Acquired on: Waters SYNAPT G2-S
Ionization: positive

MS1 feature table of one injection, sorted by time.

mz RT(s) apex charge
287.917 31 5.3e2 -
385.837 31 3.4e2 -
238.938 31 2.7e2 -
130.050 51 1.7e3 -
148.933 54 8.5e2 -
132.102 54 5.4e2 -
143.032 54 5.2e2 -
249.026 54 4.1e2 -
190.933 59 1.4e3 -
177.992 59 1.2e3 -
205.987 59 1.1e3 -
161.961 59 8.4e2 -
133.967 59 7.6e2 -
189.007 59 7.4e2 -
149.022 59 7.0e2 -
351.897 59 4.6e2 -
143.002 59 4.2e2 -
270.966 59 3.7e2 -
141.921 59 3.2e2 -
135.927 59 2.7e2 -
249.062 62 1.9e3 -
158.997 62 1.4e3 -
197.960 62 1.2e3 -
173.961 62 1.2e3 -
110.975 62 1.1e3 -
130.065 62 1.1e3 -
327.201 62 1.0e3 -
167.975 62 9.6e2 -
157.966 62 9.5e2 -
143.073 62 9.4e2 -
265.024 62 8.5e2 -
143.950 62 7.7e2 -
139.956 62 7.6e2 -
126.948 62 7.5e2 -
169.966 62 7.4e2 -
174.969 62 7.3e2 -
203.971 62 7.1e2 -
133.086 62 7.0e2 -
155.972 62 6.9e2 -
117.058 62 6.8e2 -
220.113 62 5.8e2 -
114.948 62 5.1e2 -
131.950 62 5.0e2 -
115.956 62 5.0e2 -
115.054 62 4.8e2 -
110.010 62 4.4e2 -
254.994 62 4.3e2 -
276.142 62 4.0e2 -
275.074 62 3.1e2 -
170.061 66 1.8e3 -
227.078 66 1.0e3 -
156.008 66 8.7e2 -
159.092 66 8.5e2 -
100.991 66 7.3e2 -
182.058 66 6.8e2 -
143.037 66 5.1e2 -
144.982 66 5.0e2 -
219.016 66 3.6e2 -
223.979 66 2.1e2 -
128.986 71 1.9e3 -
195.036 71 1.3e3 -
133.927 71 1.2e3 -
139.008 71 7.5e2 -
112.969 71 7.4e2 -
253.991 71 7.1e2 -
185.886 71 7.0e2 -
174.992 71 7.0e2 -
114.966 71 6.9e2 -
246.169 71 6.0e2 -
118.943 71 5.8e2 -
179.064 71 5.5e2 -
414.267 71 4.9e2 -
211.944 71 4.8e2 -
195.063 71 4.7e2 -
145.017 71 3.3e2 -
197.128 71 3.0e2 -
167.996 71 2.8e2 -
135.946 71 2.6e2 -
155.986 71 2.5e2 -
225.111 74 1.8e3 -
111.984 74 1.8e3 -
130.979 74 1.5e3 -
223.094 74 1.1e3 -
156.975 74 9.2e2 -
156.024 74 8.6e2 -
116.974 74 8.5e2 -
168.925 74 6.2e2 -
252.010 74 5.5e2 -
127.980 74 5.0e2 -
112.989 74 4.8e2 -
239.938 74 3.7e2 -
207.969 74 3.1e2 -
142.979 74 2.9e2 -
144.992 74 2.9e2 -
348.001 74 2.1e2 -
172.039 74 1.8e2 -
160.965 79 7.4e2 -
269.917 79 7.1e2 -
270.020 79 6.3e2 -
189.946 79 4.1e2 -
214.918 79 4.0e2 -
230.887 79 3.5e2 -
140.988 79 3.0e2 -
205.017 79 2.9e2 -
199.021 79 2.4e2 -
132.904 79 2.1e2 -
155.996 79 2.1e2 -
328.815 79 1.9e2 -
111.969 82 9.4e2 -
173.931 82 9.2e2 -
208.956 82 6.5e2 -
218.868 82 5.6e2 -
414.269 82 5.4e2 -
193.131 82 3.6e2 -
216.940 82 3.5e2 -
160.991 82 2.4e2 -
159.969 82 2.2e2 -
172.862 82 2.2e2 -
273.888 82 1.9e2 -
313.881 82 1.7e2 -
201.864 82 1.6e2 -
229.899 87 1.6e3 -
305.951 87 6.3e2 -
193.931 87 5.4e2 -
328.967 87 4.7e2 -
136.931 87 4.6e2 -
357.841 87 4.6e2 -
134.943 87 4.2e2 -
250.992 87 4.0e2 -
231.897 87 3.3e2 -
153.008 87 2.9e2 -
392.816 87 2.7e2 -
270.917 87 2.6e2 -
261.943 87 2.4e2 -
228.894 87 2.2e2 -
285.948 87 2.2e2 -
363.862 87 1.8e2 -
150.915 90 1.2e3 -
192.940 90 6.2e2 -
411.756 90 3.7e2 -
156.961 90 3.1e2 -
289.929 90 3.0e2 -
367.826 90 2.7e2 -
105.963 90 2.4e2 -
339.921 90 2.3e2 -
100.932 94 7.9e2 -
237.959 94 5.8e2 -
385.844 94 4.2e2 -
193.937 94 3.8e2 -
278.986 94 3.2e2 -
231.891 94 2.2e2 -
293.857 94 2.2e2 -
252.897 94 2.2e2 -
259.894 94 2.1e2 -
213.920 94 1.8e2 -
368.834 94 1.8e2 -
339.836 94 1.5e2 -
348.888 94 1.5e2 -
170.978 94 1.3e2 -
114.962 99 6.3e2 -
178.909 99 5.6e2 -
139.963 99 5.4e2 -
101.964 99 4.5e2 -
230.902 99 3.3e2 -
263.904 99 3.3e2 -
285.883 99 3.1e2 -
191.954 99 1.8e2 -
279.864 102 6.6e2 -
219.936 102 6.6e2 -
251.907 102 5.5e2 -
262.858 102 4.6e2 -
296.907 102 3.9e2 -
280.873 102 1.8e2 -
258.885 102 1.8e2 -
194.118 107 1.5e3 1
156.042 107 4.8e2 -
288.919 107 3.4e2 -
234.864 107 2.0e2 -
375.814 107 1.5e2 -
170.993 107 1.2e2 -
103.054 110 5.7e2 -
307.858 110 5.1e2 -
142.963 110 5.1e2 -
138.991 110 5.1e2 -
201.888 110 4.3e2 -
275.887 110 2.9e2 -
210.111 110 2.6e2 -
288.862 110 1.9e2 -
327.201 115 1.8e3 -
166.086 115 1.5e3 -
365.156 115 9.6e2 -
115.980 115 3.1e2 -
101.957 115 2.2e2 -
140.965 115 1.8e2 -
189.043 118 1.9e3 -
114.092 118 7.0e2 -
209.939 118 3.7e2 -
109.970 118 3.1e2 -
255.880 118 2.2e2 -
409.182 122 1.9e3 -
